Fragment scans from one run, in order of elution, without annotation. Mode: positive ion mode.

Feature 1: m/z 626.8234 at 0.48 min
#mz, Intensity [%]
267.0744, 7
283.0489, 100
284.0521, 7
285.0476, 45
365.0538, 8
381.0262, 4
431.0779, 5
447.0562, 25
463.0281, 17
527.1385, 13
529.0582, 7
529.1347, 43
545.0317, 4
583.1010, 12

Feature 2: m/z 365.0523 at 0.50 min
#mz, Intensity [%]
245.0834, 2
267.0750, 12
283.0491, 100
305.1059, 7
365.0532, 14

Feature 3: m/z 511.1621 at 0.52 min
#mz, Intensity [%]
267.0745, 18
283.0491, 100
451.2157, 8
469.2263, 3
511.1624, 86

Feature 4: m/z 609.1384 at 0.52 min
#mz, Intensity [%]
267.0763, 7
283.0490, 100
365.0555, 2
489.1712, 23
507.1800, 7
511.1637, 32
527.1340, 11
549.1827, 8
549.2411, 3
607.1872, 2
609.1401, 88

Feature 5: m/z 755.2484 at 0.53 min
#mz, Intensity [%]
267.0755, 3
283.0492, 55
511.1607, 18
527.1360, 4
755.2478, 100

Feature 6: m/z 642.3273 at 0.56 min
#mz, Intensity [%]
398.2395, 15
414.2150, 100
642.3263, 34

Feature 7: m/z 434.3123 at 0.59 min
#mz, Intensity [%]
59.0627, 21
119.0856, 6
120.0885, 5
121.0919, 2
135.0804, 4
136.0848, 2
283.1422, 2
292.1982, 1
302.1805, 1
376.2581, 4
389.1859, 2
417.2183, 19
417.3150, 1
434.3125, 100

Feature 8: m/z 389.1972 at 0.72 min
#mz, Intensity [%]
175.0157, 19
176.0180, 12
177.0204, 12
228.0509, 2
231.0794, 1
232.0816, 2
233.0834, 2
276.0701, 4
277.0740, 7
331.1336, 3
332.1331, 22
333.1364, 71
389.1989, 100

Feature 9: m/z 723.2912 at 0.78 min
#mz, Intensity [%]
336.2168, 2
337.1046, 100
337.1967, 9
337.2333, 9
337.2502, 3
409.1755, 25
425.1465, 5
723.2886, 34

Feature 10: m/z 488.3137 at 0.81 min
#mz, Intensity [%]
60.0815, 1
74.0991, 5
100.1128, 3
101.1139, 3
102.1284, 65
175.0128, 2
331.1304, 5
387.1920, 13
429.1975, 3
488.3119, 100

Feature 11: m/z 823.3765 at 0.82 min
#mz, Intensity [%]
409.1742, 24
437.1921, 100
823.3767, 45

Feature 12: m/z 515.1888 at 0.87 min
#mz, Intensity [%]
59.0611, 1
100.1116, 5
101.1139, 1
119.0848, 2
129.1012, 2
395.2142, 2
409.1739, 21
416.2139, 5
455.1409, 2
473.1462, 47
479.3335, 1
497.3572, 3
498.3752, 3
515.1920, 100

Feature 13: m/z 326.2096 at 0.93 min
#mz, Intensity [%]
59.0532, 3
98.9847, 5
174.9898, 7
208.1712, 6
238.1521, 4
245.1515, 5
249.1853, 2
251.0012, 10
285.0774, 9
309.2133, 4
309.2279, 3
309.2404, 8
310.0648, 3
326.2077, 100

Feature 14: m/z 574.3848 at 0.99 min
#mz, Intensity [%]
102.1291, 12
230.2454, 10
315.1477, 1
335.1375, 4
411.3165, 7
539.3533, 6
574.3855, 100

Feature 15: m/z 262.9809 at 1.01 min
#mz, Intensity [%]
82.9977, 33
101.0080, 53
104.9918, 78
111.0062, 14
121.1049, 16
143.0188, 41
143.0546, 79
161.0281, 26
161.0653, 45
161.0952, 50
165.0867, 13
203.0777, 17
203.1099, 49
262.9800, 100

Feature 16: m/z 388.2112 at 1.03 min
#mz, Intensity [%]
129.0545, 17
147.0641, 9
163.0730, 7
175.0138, 22
176.0138, 6
231.0784, 9
315.1337, 22
328.0812, 9
331.1326, 7
332.1327, 23
347.1560, 8
371.1985, 40
371.3157, 12
388.2096, 100

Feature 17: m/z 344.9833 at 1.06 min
#mz, Intensity [%]
77.0441, 12
104.9895, 8
155.0302, 22
165.0079, 7
197.1300, 16
229.1051, 32
262.9572, 9
262.9802, 100
285.1616, 14
296.2271, 25
327.2189, 20
328.0696, 10
328.0828, 77
344.9796, 40

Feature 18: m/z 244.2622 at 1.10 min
#mz, Intensity [%]
82.9973, 9
101.0068, 11
107.0866, 5
124.0236, 15
142.0356, 10
143.0544, 9
161.0646, 8
163.1472, 5
180.1743, 6
184.0796, 13
203.1087, 6
208.1668, 8
226.1790, 23
244.2632, 100

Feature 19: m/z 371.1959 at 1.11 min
#mz, Intensity [%]
59.0617, 100
59.0889, 4
101.0592, 13
111.0429, 18
129.0547, 49
147.0618, 6
147.1162, 5
241.1760, 6
268.2640, 20
268.9746, 4
289.1522, 21
289.2102, 9
341.2018, 2
355.0693, 5

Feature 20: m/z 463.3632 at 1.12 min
#mz, Intensity [%]
88.1123, 20
360.0276, 1
376.2610, 3
427.3179, 1
445.3590, 1
463.3619, 100

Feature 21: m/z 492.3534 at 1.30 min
#mz, Intensity [%]
88.1130, 35
184.0723, 36
185.0763, 6
251.0458, 29
307.1081, 41
363.1704, 92
375.2466, 9
380.1662, 7
405.2494, 12
419.2328, 50
436.2279, 9
474.3652, 9
475.2942, 100
490.7404, 6

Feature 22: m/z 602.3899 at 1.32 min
#mz, Intensity [%]
104.1077, 6
184.0719, 10
439.2119, 3
483.2470, 6
486.2830, 2
526.3308, 4
542.2380, 4
542.3161, 10
544.3386, 100
550.2968, 2
602.3914, 11

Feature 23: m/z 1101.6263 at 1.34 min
#mz, Intensity [%]
483.2502, 1
499.2196, 2
507.2475, 1
523.2209, 2
542.3192, 2
558.2941, 14
566.3204, 2
582.2939, 14
623.4433, 1
647.4420, 1
1085.6588, 2
1101.6272, 100

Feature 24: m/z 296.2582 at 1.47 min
#mz, Intensity [%]
59.0524, 2
81.0731, 3
83.0869, 3
121.0290, 12
149.0226, 100
166.0078, 5
184.0193, 10
205.0853, 17
240.0869, 2
261.1705, 4
265.2093, 7
279.1602, 12
279.2318, 3
296.2572, 10

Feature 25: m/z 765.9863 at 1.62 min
#mz, Intensity [%]
104.1062, 3
459.2484, 27
460.2547, 4
518.3228, 100
519.3268, 16
765.9879, 18

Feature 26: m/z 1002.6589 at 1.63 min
#mz, Intensity [%]
104.1067, 2
184.0727, 2
459.2490, 1
478.3307, 2
496.3400, 17
510.3544, 2
518.3200, 3
534.3000, 1
754.9916, 2
991.6745, 15
992.6782, 2
999.4306, 1
999.9626, 1
1002.6598, 100

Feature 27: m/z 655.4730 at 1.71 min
#mz, Intensity [%]
104.1065, 5
414.2995, 82
432.3069, 8
516.1644, 6
516.3108, 6
518.3217, 5
528.3217, 7
534.2880, 14
535.2924, 10
594.3085, 6
595.3096, 100
619.2689, 7
620.4344, 8
655.4652, 68

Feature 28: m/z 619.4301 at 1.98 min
#mz, Intensity [%]
341.2636, 1
475.2744, 3
477.1865, 3
532.3452, 1
534.3379, 4
559.1867, 8
559.3605, 3
559.9475, 1
563.2717, 1
589.7594, 1
601.4791, 4
617.4423, 2
617.5023, 1
619.4391, 100

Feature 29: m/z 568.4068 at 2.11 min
#mz, Intensity [%]
104.1068, 5
184.0730, 14
492.3488, 5
509.2646, 4
510.3552, 100
568.4097, 11

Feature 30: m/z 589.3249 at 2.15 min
#mz, Intensity [%]
59.0622, 13
309.2012, 2
311.2545, 2
317.2079, 1
337.2335, 1
339.2526, 1
426.3299, 1
472.2910, 1
529.0939, 1
531.2794, 1
531.3669, 1
553.4288, 1
571.4254, 2
589.3282, 100

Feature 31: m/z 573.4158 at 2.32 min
#mz, Intensity [%]
146.9838, 7
341.3062, 28
453.1846, 84
471.1939, 55
487.2745, 17
513.1327, 12
513.2414, 7
513.3278, 12
519.4227, 13
537.4284, 13
546.3555, 7
555.3818, 7
555.4409, 29
573.4178, 100

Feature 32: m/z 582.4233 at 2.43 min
#mz, Intensity [%]
104.1068, 3
184.0720, 12
441.7638, 6
506.3589, 6
524.3712, 100
582.4243, 10

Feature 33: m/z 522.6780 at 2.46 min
#mz, Intensity [%]
104.1070, 23
184.0731, 100
403.2090, 21
403.2206, 14
459.2194, 25
460.2275, 10
463.2191, 14
491.7880, 29
492.2990, 19
500.8036, 22
501.3069, 19
504.3451, 39
504.4086, 10
506.3603, 17

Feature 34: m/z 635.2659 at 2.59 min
#mz, Intensity [%]
184.0736, 20
353.1955, 12
355.2121, 100
493.1120, 27
579.2093, 22
579.2272, 25
581.2286, 22
633.4414, 31

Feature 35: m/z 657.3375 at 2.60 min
#mz, Intensity [%]
525.1813, 3
526.1852, 3
527.1881, 4
528.1895, 5
581.2444, 12
582.2474, 11
583.2492, 12
584.2531, 33
637.3071, 31
638.3109, 30
639.3132, 7
640.3167, 100
655.3377, 3
657.3293, 27

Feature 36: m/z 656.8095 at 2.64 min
#mz, Intensity [%]
525.1807, 8
527.1881, 5
528.1882, 4
581.2438, 35
582.2474, 10
583.2485, 19
584.2522, 25
637.3063, 100
638.3093, 23
639.3115, 33
640.3151, 95
648.2978, 3
654.3323, 14
656.8107, 22

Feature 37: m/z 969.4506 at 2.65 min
#mz, Intensity [%]
643.3150, 13
644.3140, 3
651.3005, 11
651.8015, 5
659.2876, 47
660.2921, 9
661.3240, 7
662.3279, 2
966.8194, 1
969.4534, 100

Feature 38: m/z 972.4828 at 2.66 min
#mz, Intensity [%]
581.2440, 13
637.3068, 100
638.3114, 18
654.3336, 29
655.3361, 6
972.4858, 21

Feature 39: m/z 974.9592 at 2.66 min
#mz, Intensity [%]
581.2444, 14
582.2479, 2
637.3076, 100
638.3113, 19
639.3127, 3
654.3326, 17
655.3368, 3
659.2897, 71
660.2936, 12
966.4478, 3
966.9507, 2
974.9619, 58

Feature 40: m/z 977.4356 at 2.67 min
#mz, Intensity [%]
659.2886, 100
659.7891, 3
660.2929, 20
977.4402, 75

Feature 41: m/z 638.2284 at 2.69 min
#mz, Intensity [%]
337.0247, 12
338.0284, 7
393.0876, 12
394.0913, 10
469.1191, 5
470.1227, 9
525.1819, 18
526.1852, 35
581.2448, 33
582.2474, 100
636.2559, 3

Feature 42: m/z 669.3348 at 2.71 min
#mz, Intensity [%]
181.0253, 2
184.0731, 2
313.1216, 2
369.1839, 6
526.1879, 5
557.2068, 6
581.2415, 3
582.2475, 10
609.4393, 2
613.2686, 17
638.3099, 22
639.3169, 3
660.2930, 17
669.3351, 100

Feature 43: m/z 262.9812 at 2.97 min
#mz, Intensity [%]
82.9984, 20
95.0850, 15
101.0082, 41
101.9482, 17
104.9935, 85
121.0316, 17
142.9760, 33
143.0187, 12
143.0556, 75
161.0662, 69
203.1136, 15
203.1230, 43
245.2217, 59
262.9824, 100

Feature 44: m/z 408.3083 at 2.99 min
#mz, Intensity [%]
81.0190, 13
164.1035, 7
178.1190, 8
192.1345, 6
206.1512, 10
220.1673, 7
221.1747, 64
222.1818, 6
248.1627, 7
250.1774, 100
266.1731, 36
362.3030, 25
406.2943, 19
408.3092, 61

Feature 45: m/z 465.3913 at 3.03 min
#mz, Intensity [%]
59.0674, 3
210.1838, 1
301.1379, 3
413.3503, 4
423.2381, 5
429.3437, 2
433.3344, 3
465.3918, 100

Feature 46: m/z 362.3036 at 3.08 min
#mz, Intensity [%]
57.0715, 5
67.0578, 2
71.0856, 2
85.1008, 4
109.1004, 4
137.1308, 4
240.9885, 2
241.9890, 3
253.2512, 20
271.2617, 6
302.1464, 3
327.2885, 76
345.2988, 34
362.3026, 100

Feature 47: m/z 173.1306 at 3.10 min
#mz, Intensity [%]
54.9386, 12
54.9459, 4
69.9681, 14
71.9397, 9
89.0338, 21
91.0569, 24
113.9513, 41
117.0715, 30
119.0903, 12
131.0845, 50
131.9643, 19
154.9772, 38
173.1324, 100

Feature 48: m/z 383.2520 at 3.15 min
#mz, Intensity [%]
301.1414, 14
323.2257, 100
341.2364, 44
351.2945, 2
359.2468, 5
383.2531, 33

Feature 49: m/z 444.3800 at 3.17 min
#mz, Intensity [%]
59.0616, 5
309.2110, 9
310.2133, 30
323.2251, 36
324.2289, 100
327.2222, 8
328.2238, 12
341.2370, 17
342.2395, 45
360.2513, 4
384.2501, 17
384.2858, 7
402.2613, 5
444.3763, 5

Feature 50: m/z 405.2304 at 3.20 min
#mz, Intensity [%]
95.0847, 6
149.0231, 3
151.1523, 4
279.2386, 3
293.2493, 3
307.2636, 5
321.2827, 6
323.2253, 52
327.2893, 15
341.2353, 22
345.2160, 11
345.3029, 5
387.3281, 3
405.2283, 100

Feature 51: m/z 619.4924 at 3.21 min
#mz, Intensity [%]
339.2508, 10
619.4913, 100

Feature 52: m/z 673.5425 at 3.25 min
#mz, Intensity [%]
315.2246, 4
329.2422, 100
367.2836, 14
389.2651, 5
599.4931, 2
613.5004, 4
631.5203, 5
673.5339, 54

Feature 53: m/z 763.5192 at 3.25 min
#mz, Intensity [%]
184.0712, 2
309.2083, 9
327.2228, 3
367.2745, 2
383.2469, 6
401.2551, 6
419.2220, 4
475.3005, 3
635.4930, 8
653.5024, 13
690.4604, 3
705.4614, 3
727.5479, 12
763.5132, 100

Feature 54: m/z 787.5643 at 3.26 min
#mz, Intensity [%]
184.0728, 8
309.2089, 16
327.2192, 8
383.2497, 11
401.2590, 4
443.2674, 71
503.3004, 4
635.4943, 9
653.4961, 5
695.5148, 9
727.4009, 5
727.4695, 4
727.5388, 27
787.5632, 100

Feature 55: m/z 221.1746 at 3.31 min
#mz, Intensity [%]
62.9882, 25
83.0005, 60
98.9746, 72
100.9735, 32
100.9787, 77
121.0646, 55
135.1233, 27
137.0611, 28
137.0958, 28
143.0508, 50
143.0560, 47
146.0705, 32
161.0405, 100
161.0980, 90

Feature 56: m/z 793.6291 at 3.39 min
#mz, Intensity [%]
184.0757, 5
185.0765, 5
219.1735, 14
220.1670, 11
221.1780, 28
222.1849, 14
250.1746, 53
334.3131, 10
362.3056, 6
408.3052, 100
730.4547, 41
733.7463, 10
754.4500, 20
793.6254, 93

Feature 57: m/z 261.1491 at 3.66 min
#mz, Intensity [%]
54.9862, 5
98.9753, 100
99.9787, 30
140.0000, 25
141.0041, 25
149.1329, 4
158.9980, 4
159.0323, 31
159.9135, 4
160.0344, 11
177.0095, 4
178.0472, 10
201.0284, 9
201.0574, 6

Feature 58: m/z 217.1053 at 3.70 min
#mz, Intensity [%]
98.9749, 15
157.0168, 5
173.0762, 6
182.0878, 6
217.1046, 100

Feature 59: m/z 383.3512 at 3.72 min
#mz, Intensity [%]
67.0559, 3
88.1146, 2
109.1016, 8
157.1017, 2
247.2452, 3
256.9658, 2
301.1405, 100
322.9938, 3
323.2240, 5
365.3210, 3
365.3412, 7

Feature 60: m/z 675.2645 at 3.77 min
#mz, Intensity [%]
397.2913, 5
407.1434, 8
608.4052, 2
615.4319, 6
657.3803, 1
675.2640, 100

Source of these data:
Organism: Homo sapiens
Preparation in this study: Serum lipid extraction.
Run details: material: serum; clinical group: benign multiple sclerosis; method: LC-QTOF positive mode
Data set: Metabolomics Workbench ST000688 - GNPS - Biomarkers for different types of Multiple Scelerosis (MS) (BMS vs SPMS lipidomics)
